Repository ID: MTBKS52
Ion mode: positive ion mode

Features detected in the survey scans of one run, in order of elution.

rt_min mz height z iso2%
17.94 570.681 1.4e1 - -
17.94 455.769 2.8e1 - -
17.94 105.959 1.5e1 - -
17.96 210.925 6.1e1 - -
17.96 131.973 2.9e1 - -
17.96 484.788 2.0e1 - -
17.96 693.619 1.0e1 - -
17.97 414.744 6.0e1 - -
17.97 386.831 5.8e1 - -
17.97 241.887 5.6e1 - -
17.97 236.944 3.6e1 - -
17.97 652.628 1.5e1 - -
17.98 144.980 4.2e1 - -
17.98 169.975 3.9e1 - -
17.98 503.748 3.3e1 - -
17.99 185.960 7.0e1 - -
17.99 338.838 6.3e1 - -
17.99 133.971 2.7e1 - -
17.99 426.844 2.2e1 - -
17.99 387.829 1.9e1 - -
17.99 405.783 1.7e1 - -
17.99 148.468 1.4e1 - -
17.99 542.675 1.2e1 - -
17.99 500.751 1.8e1 - -
17.99 420.775 1.5e1 - -
17.99 427.779 1.2e1 - -
17.99 209.914 1.2e1 - -
18.00 276.900 1.8e1 - -
18.01 165.448 5.8e1 - -
18.01 303.880 4.1e1 - -
18.01 185.914 2.4e1 - -
18.01 117.934 1.9e1 - -
18.01 176.970 1.6e1 - -
18.02 386.826 5.6e1 - -
18.02 455.758 2.5e1 - -
18.02 134.475 2.0e1 - -
18.02 230.890 1.9e1 - -
18.02 345.817 1.4e1 - -
18.02 406.788 1.4e1 - -
18.03 414.739 6.6e1 - -
18.03 125.468 3.0e1 - -
18.03 502.758 1.6e1 - -
18.03 459.753 1.6e1 - -
18.03 104.957 1.2e1 - -
18.04 125.471 2.9e1 - -
18.04 412.757 1.7e1 - -
18.04 332.881 1.6e1 - -
18.04 445.726 1.3e1 - -
18.05 259.891 3.6e1 - -
18.05 223.908 3.1e1 - -
18.05 309.848 2.1e1 - -
18.05 301.839 2.0e1 - -
18.05 235.953 1.5e1 - -
18.05 475.760 1.5e1 - -
18.05 232.953 1.2e1 - -
18.05 443.755 1.2e1 - -
18.05 210.921 3.7e1 - -
18.05 156.972 3.1e1 - -
18.05 127.455 2.0e1 - -
18.05 166.443 1.1e1 - -
18.06 185.959 4.5e1 - -
18.06 408.786 3.1e1 - -
18.06 153.942 2.0e1 - -
18.07 115.969 5.0e1 - -
18.07 408.779 3.4e1 - -
18.07 455.774 2.2e1 - -
18.07 607.647 1.5e1 - -
18.07 129.955 1.4e1 - -
18.07 225.894 1.3e1 - -
18.07 220.881 1.1e1 - -
18.08 293.842 6.6e1 - -
18.08 295.838 1.4e1 - -
18.08 532.689 1.1e1 - -
18.09 287.886 6.7e1 - -
18.09 410.766 2.8e1 - -
18.09 117.957 2.2e1 - -
18.10 166.448 1.1e1 - -
18.10 261.870 1.6e1 - -
18.11 305.864 4.7e1 - -
18.11 210.929 2.6e1 - -
18.11 203.396 1.1e1 - -
18.12 165.446 4.8e1 - -
18.12 144.935 1.6e1 - -
18.13 142.961 6.7e1 - -
18.13 139.963 6.6e1 - -
18.13 490.721 1.9e1 - -
18.13 134.472 1.6e1 - -
18.13 509.710 1.2e1 - -
18.13 235.869 1.0e1 - -
18.14 263.861 3.1e1 - -
18.14 412.750 2.0e1 - -
18.14 247.867 1.3e1 - -
18.15 414.745 4.9e1 - -
18.15 127.451 1.3e1 - -
18.15 311.847 1.3e1 - -
18.15 103.955 1.1e1 - -
18.16 153.945 2.2e1 - -
18.16 295.839 1.3e1 - -
18.16 385.820 2.4e1 - -
18.16 144.936 2.1e1 - -
18.16 174.451 1.1e1 - -
18.17 126.965 1.8e1 - -
18.18 275.883 2.6e1 - -
18.18 144.929 2.0e1 - -
18.18 127.457 1.1e1 - -
18.19 263.868 2.5e1 - -
18.19 306.858 1.3e1 - -
18.20 217.856 1.6e1 - -
18.20 299.895 1.0e1 - -
18.21 156.969 2.2e1 - -
18.21 100.509 1.6e1 - -
18.21 261.871 1.3e1 - -
18.22 246.860 7.1e1 - -
18.23 117.937 3.2e1 - -
18.24 140.955 1.6e1 - -
18.27 414.740 2.7e1 - -
18.27 131.932 2.1e1 - -
18.27 259.884 1.9e1 - -
18.27 186.956 5.4e1 - -
18.27 415.747 1.8e1 - -
18.27 241.879 1.7e1 - -
18.29 145.932 3.4e1 - -
18.29 117.933 2.4e1 - -
18.29 235.872 1.4e1 - -
18.30 115.969 2.7e1 - -
18.30 311.846 1.1e1 - -
18.32 110.014 1.4e1 - -
18.33 184.981 1.7e1 - -
18.34 338.840 3.8e1 - -
18.34 131.978 1.3e1 - -
18.34 262.854 1.2e1 - -
18.36 139.967 4.7e1 - -
18.37 182.977 3.0e1 - -
18.38 111.973 3.6e1 - -
18.38 310.845 2.7e1 - -
18.38 131.972 1.2e1 - -
18.38 186.953 4.2e1 - -
18.38 135.944 2.0e1 - -
18.39 100.505 1.3e1 - -
18.40 146.934 1.3e1 - -
18.40 259.892 1.1e1 - -
18.41 143.959 3.4e1 - -
18.41 170.903 1.2e1 - -
18.42 159.969 3.7e1 - -
18.43 117.937 3.5e1 - -
18.44 263.865 2.3e1 - -
18.44 126.958 1.5e1 - -
18.46 143.960 4.7e1 - -
18.49 182.973 2.2e1 - -
18.51 236.947 1.0e1 - -
18.53 145.930 4.1e1 - -
18.54 234.950 1.6e1 - -
18.54 145.952 1.6e1 - -
18.55 139.964 3.6e1 - -
18.56 116.946 1.0e1 - -
18.57 107.946 1.6e1 - -
18.58 142.962 3.4e1 - -
18.60 143.957 3.8e1 - -
18.60 107.952 1.9e1 - -
18.63 135.947 2.9e1 - -
18.64 193.922 2.5e1 - -
18.65 258.884 3.0e1 - -
18.66 338.839 1.5e1 - -
18.71 235.872 1.1e1 - -
18.71 135.946 3.5e1 - -
18.71 139.964 3.1e1 - -
18.71 100.931 2.1e1 - -
18.71 163.936 1.1e1 - -
18.72 142.964 2.2e1 - -
18.72 193.918 2.1e1 - -
18.74 159.970 2.3e1 - -
18.74 114.966 1.8e1 - -
18.75 143.956 3.5e1 - -
18.76 107.951 2.1e1 - -
18.81 142.961 2.4e1 - -
18.82 130.966 4.2e1 - -
18.82 186.954 2.6e1 - -
18.82 115.973 1.3e1 - -
18.82 241.878 1.2e1 - -
18.83 159.965 2.2e1 - -
18.84 139.957 1.4e1 - -
18.87 107.952 2.1e1 - -
18.87 146.936 1.9e1 - -
18.88 143.961 3.6e1 - -
18.90 117.934 4.5e1 - -
18.91 117.936 4.2e1 - -
18.95 145.931 4.3e1 - -
18.96 107.954 2.1e1 - -
18.97 146.935 2.4e1 - -
18.98 143.957 3.4e1 - -
18.98 114.967 1.8e1 - -
18.99 146.938 2.4e1 - -
19.00 263.856 1.7e1 - -
19.01 135.945 3.9e1 - -
19.01 149.953 1.1e1 - -
19.02 107.949 2.3e1 - -
19.04 159.962 1.9e1 - -
19.04 186.957 2.9e1 - -
19.09 163.092 1.1e1 - -
19.10 408.775 1.1e1 - -
